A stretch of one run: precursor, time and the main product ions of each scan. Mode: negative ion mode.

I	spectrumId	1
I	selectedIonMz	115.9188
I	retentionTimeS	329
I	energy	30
115.919/48.0,99.924/49.3,99.007/12.2,98.023/3.1,88.038/3.9,74.023/5.4,73.028/100.0,72.043/3.0
59.012/4.8

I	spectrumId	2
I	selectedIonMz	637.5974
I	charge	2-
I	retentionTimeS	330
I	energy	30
664.053/23.7,611.142/40.4,359.990/15.3,358.987/100.0,314.997/25.0,306.075/69.5,272.088/27.2,254.078/11.1
143.044/21.4,128.033/15.4

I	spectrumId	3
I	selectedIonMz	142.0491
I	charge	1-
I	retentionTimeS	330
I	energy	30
142.049/100.0,129.919/5.8,114.054/7.9,100.038/7.0,99.043/9.9,74.970/4.9,69.889/6.4,69.886/9.3

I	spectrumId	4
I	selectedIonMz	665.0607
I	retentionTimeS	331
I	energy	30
665.061/52.4,391.966/16.1,360.992/12.3,359.993/100.0,358.987/42.7,326.007/19.5,314.997/13.9,262.947/10.5
256.966/9.9,230.952/85.9

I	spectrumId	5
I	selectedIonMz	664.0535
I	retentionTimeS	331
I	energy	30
664.058/7.1,391.966/6.1,359.993/35.6,358.987/100.0,326.007/6.8,314.997/28.3,237.019/8.9,232.944/8.5
230.952/34.1,214.933/9.0

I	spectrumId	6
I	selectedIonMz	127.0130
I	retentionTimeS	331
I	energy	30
127.013/100.0,85.068/4.5,84.044/10.5,82.028/28.1

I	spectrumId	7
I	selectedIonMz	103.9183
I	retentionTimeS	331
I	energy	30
103.918/100.0,75.007/13.7,72.991/13.7,68.077/2.5,68.073/7.5,59.993/1.1,59.012/7.2

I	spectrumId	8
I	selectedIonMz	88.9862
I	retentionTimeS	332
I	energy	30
88.986/65.3,87.007/6.0,71.012/5.2,60.991/100.0,59.012/3.8

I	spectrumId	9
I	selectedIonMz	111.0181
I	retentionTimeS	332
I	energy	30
111.018/100.0,83.048/0.7,83.012/1.1,70.018/1.1,70.015/0.8,68.012/1.9,67.028/0.9,67.017/1.1
55.017/0.7,52.049/0.8

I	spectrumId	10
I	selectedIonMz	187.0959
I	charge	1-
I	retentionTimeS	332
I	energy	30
187.096/81.1,159.878/8.1,141.867/12.1,126.098/4.9,125.095/100.0,116.927/10.6,115.919/15.3,99.924/25.7
97.064/5.8,59.012/5.5

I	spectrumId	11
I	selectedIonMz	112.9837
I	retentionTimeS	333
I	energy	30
112.984/6.7,95.950/5.6,85.028/20.1,69.033/24.4,68.994/100.0

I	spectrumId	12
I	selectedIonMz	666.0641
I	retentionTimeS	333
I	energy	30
666.063/43.9,361.994/71.0,360.993/50.7,359.993/52.8,358.986/48.8,264.923/18.6,232.952/100.0,231.954/20.7
230.952/56.2,216.968/18.4

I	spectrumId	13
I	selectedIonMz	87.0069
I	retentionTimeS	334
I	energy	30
87.007/100.0,81.048/2.0,75.047/2.1,59.012/2.8

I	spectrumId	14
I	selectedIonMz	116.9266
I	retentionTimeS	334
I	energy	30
116.927/100.0,100.924/1.5,99.924/13.9,99.007/2.3,74.031/0.8,74.023/1.6,73.028/23.6,72.007/0.8
71.048/0.7,59.012/1.2

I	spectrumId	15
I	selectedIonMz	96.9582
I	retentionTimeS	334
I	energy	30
96.958/65.6,78.957/100.0

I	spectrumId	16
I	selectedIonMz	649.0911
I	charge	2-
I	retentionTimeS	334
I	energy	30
649.091/100.0,633.124/19.3,359.992/9.7,358.987/24.7,344.028/26.0,342.012/32.7,328.057/11.9,326.042/13.6
310.035/37.8,252.038/9.7

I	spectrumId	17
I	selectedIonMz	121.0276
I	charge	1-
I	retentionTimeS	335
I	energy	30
121.028/100.0,108.020/1.2,94.028/17.4,93.033/0.8,66.033/0.5

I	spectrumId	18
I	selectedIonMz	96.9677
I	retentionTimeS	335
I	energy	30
96.968/18.6,78.957/100.0

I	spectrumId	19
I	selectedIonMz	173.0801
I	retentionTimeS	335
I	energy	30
173.080/74.7,154.945/8.3,129.090/8.1,128.876/7.6,127.111/7.3,116.927/8.3,115.919/13.5,111.080/100.0
99.924/10.9,59.012/15.8

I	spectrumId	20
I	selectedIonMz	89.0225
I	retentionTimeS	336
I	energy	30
89.023/100.0,87.007/1.4,71.012/3.3,60.991/42.5,59.012/1.8

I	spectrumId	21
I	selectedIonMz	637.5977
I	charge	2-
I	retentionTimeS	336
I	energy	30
664.053/20.5,611.142/34.8,359.990/15.5,358.987/100.0,314.997/24.4,306.075/59.4,272.088/24.7,254.077/11.1
143.044/16.7,128.033/14.4

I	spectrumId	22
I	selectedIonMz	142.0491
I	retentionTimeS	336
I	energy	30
142.049/100.0,114.054/6.7,100.038/3.5,99.043/19.7

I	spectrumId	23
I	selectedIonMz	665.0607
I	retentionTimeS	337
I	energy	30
665.062/57.8,391.966/19.0,360.992/11.0,359.993/100.0,358.987/42.6,326.007/19.2,314.997/13.9,262.946/10.7
256.966/8.9,230.952/88.2

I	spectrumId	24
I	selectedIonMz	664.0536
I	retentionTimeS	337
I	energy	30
664.060/5.9,359.993/34.0,358.987/100.0,326.007/5.7,314.997/29.0,271.007/5.0,237.019/9.0,232.943/5.9
230.952/29.6,214.933/7.3

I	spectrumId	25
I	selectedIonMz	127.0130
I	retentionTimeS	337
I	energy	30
127.013/100.0,86.023/4.9,84.043/7.8,83.048/7.9,82.028/21.4

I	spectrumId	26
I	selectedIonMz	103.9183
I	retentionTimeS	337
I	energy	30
103.918/100.0,87.924/1.2,75.007/14.5,74.023/1.6,72.991/15.6,60.007/0.9,59.012/5.6

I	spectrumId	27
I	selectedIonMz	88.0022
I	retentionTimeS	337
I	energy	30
71.012/3.6,60.991/100.0

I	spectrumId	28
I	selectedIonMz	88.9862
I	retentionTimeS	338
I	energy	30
88.986/65.3,87.007/5.4,71.012/5.6,60.991/100.0

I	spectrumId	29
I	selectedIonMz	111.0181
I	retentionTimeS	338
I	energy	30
111.018/100.0,83.048/0.9,68.012/1.6,67.028/1.3,67.017/1.4

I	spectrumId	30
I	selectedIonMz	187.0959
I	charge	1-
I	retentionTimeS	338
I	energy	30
187.096/86.2,159.877/14.4,141.866/23.1,126.099/5.2,125.095/100.0,116.927/12.1,115.919/14.2,99.924/28.6
61.986/6.1,59.012/6.0

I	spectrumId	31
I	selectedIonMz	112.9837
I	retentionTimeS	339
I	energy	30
112.984/4.0,95.950/3.6,85.028/17.7,69.033/25.9,68.994/100.0

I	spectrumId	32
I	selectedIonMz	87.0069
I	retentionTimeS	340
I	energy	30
87.007/100.0,78.605/1.8,67.514/36.3,59.012/2.8

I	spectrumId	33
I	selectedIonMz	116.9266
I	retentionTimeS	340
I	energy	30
116.927/100.0,100.924/1.3,99.924/12.8,99.007/2.5,74.031/0.9,74.023/1.5,73.028/26.0,72.007/1.0
59.012/1.1

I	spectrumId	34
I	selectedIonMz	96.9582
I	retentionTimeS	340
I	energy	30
96.958/56.9,78.957/100.0

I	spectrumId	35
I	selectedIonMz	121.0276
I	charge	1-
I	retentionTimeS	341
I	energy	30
121.028/100.0,108.020/1.3,94.028/17.2,93.033/0.8,66.033/1.0

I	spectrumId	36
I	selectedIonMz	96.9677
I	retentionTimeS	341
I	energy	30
96.968/18.2,78.957/100.0

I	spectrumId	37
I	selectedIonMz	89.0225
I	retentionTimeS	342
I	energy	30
89.023/100.0,87.007/2.8,71.012/2.8,60.991/33.2

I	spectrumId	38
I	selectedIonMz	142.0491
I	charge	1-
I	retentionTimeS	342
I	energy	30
142.049/100.0,106.106/4.3,99.043/8.8,85.028/4.7,68.077/25.9,68.073/28.2

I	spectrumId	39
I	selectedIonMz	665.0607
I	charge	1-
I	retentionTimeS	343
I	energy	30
665.061/56.5,391.966/15.9,360.991/11.8,359.993/100.0,358.987/45.3,326.007/20.8,316.001/8.2,314.998/10.7
262.946/11.7,230.952/85.6

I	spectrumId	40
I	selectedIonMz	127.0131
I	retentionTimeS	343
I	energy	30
127.013/100.0,84.044/11.0,83.048/7.1,82.028/33.0,81.033/7.7

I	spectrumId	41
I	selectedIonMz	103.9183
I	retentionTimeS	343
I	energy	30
103.918/100.0,87.923/1.5,75.007/7.1,74.023/1.1,72.991/13.5,59.012/4.1

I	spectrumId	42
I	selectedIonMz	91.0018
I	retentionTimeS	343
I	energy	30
91.001/20.1,68.921/100.0,65.013/36.2,62.996/76.8

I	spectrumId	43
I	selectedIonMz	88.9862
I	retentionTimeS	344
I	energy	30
88.986/54.1,87.007/4.0,71.012/4.5,60.991/100.0

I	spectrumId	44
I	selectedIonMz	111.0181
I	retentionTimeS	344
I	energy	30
111.018/100.0,83.012/1.4,70.015/1.6,68.012/2.0,67.028/1.2,67.017/0.9

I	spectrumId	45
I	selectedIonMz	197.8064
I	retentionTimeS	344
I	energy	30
197.806/100.0,169.906/4.3,162.837/82.1,160.840/29.3,153.898/9.3,141.911/19.9,123.900/6.6,122.892/7.4
103.918/25.7,61.987/9.3

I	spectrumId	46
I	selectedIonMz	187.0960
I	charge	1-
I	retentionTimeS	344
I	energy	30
187.096/83.6,159.877/61.1,157.861/9.0,141.866/84.5,125.871/13.9,125.095/100.0,116.927/9.6,115.919/14.7
99.924/29.3,61.987/18.6

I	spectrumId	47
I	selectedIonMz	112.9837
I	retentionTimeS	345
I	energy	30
112.984/3.1,85.028/21.7,71.012/3.7,69.033/23.9,68.994/100.0

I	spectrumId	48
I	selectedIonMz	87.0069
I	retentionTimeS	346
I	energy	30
87.007/100.0,72.991/2.4,59.012/4.0

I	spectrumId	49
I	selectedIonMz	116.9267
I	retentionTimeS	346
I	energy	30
116.927/100.0,100.924/1.5,99.924/13.5,99.007/1.9,74.031/0.9,74.023/1.5,73.028/23.6,72.007/0.7
59.012/1.0

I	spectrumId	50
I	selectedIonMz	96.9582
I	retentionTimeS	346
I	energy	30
96.958/51.4,78.957/100.0

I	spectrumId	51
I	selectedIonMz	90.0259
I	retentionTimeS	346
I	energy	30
90.026/100.0,62.996/8.9,61.995/15.9,60.991/18.4

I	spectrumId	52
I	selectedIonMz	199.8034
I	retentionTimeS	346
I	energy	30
199.803/100.0,164.834/59.1,162.837/67.0,156.101/5.5,143.907/9.5,139.111/7.0,110.968/14.7,103.918/14.5
88.986/5.9,61.987/7.7

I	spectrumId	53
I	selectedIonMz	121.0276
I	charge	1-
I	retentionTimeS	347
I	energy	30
121.028/100.0,108.020/1.1,94.028/16.6,66.033/1.2

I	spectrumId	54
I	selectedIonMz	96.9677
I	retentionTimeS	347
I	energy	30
96.968/18.8,78.957/100.0

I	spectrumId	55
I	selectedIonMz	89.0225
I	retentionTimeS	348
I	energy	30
89.023/100.0,87.007/1.4,71.012/1.6,60.991/44.1,59.012/1.7

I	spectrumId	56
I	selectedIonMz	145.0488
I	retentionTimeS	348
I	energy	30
145.048/51.1,128.033/12.6,115.919/17.0,102.054/35.7,102.033/57.3,101.950/15.4,101.059/100.0,99.079/25.7
83.048/78.1,81.033/9.7

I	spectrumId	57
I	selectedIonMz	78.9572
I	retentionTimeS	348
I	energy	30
78.957/100.0,63.961/4.1

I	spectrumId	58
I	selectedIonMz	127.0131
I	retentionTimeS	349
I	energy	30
127.013/100.0,86.023/4.6,84.044/8.9,83.048/4.3,82.028/33.6,78.894/4.1,68.924/4.1

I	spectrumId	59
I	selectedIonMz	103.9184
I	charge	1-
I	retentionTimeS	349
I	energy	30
103.918/100.0,90.054/0.6,87.923/2.7,75.007/7.9,74.023/1.3,72.991/9.0,68.918/3.8,59.012/2.7
50.029/0.6

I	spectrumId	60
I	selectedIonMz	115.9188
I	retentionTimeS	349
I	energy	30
115.919/52.6,99.924/55.1,99.007/11.3,98.023/3.9,88.038/4.5,74.023/6.5,73.028/100.0,72.044/3.7
71.048/3.5,59.012/5.2

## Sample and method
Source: Homo sapiens
Time: 72 h pyruvate deprivation
Treatment: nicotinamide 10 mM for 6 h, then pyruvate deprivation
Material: colorectal cancer cells
Method: negative mode, HSS T3 reversed phase
Genotype: wild type (negative control shRNA)
Strain: RKO
Title: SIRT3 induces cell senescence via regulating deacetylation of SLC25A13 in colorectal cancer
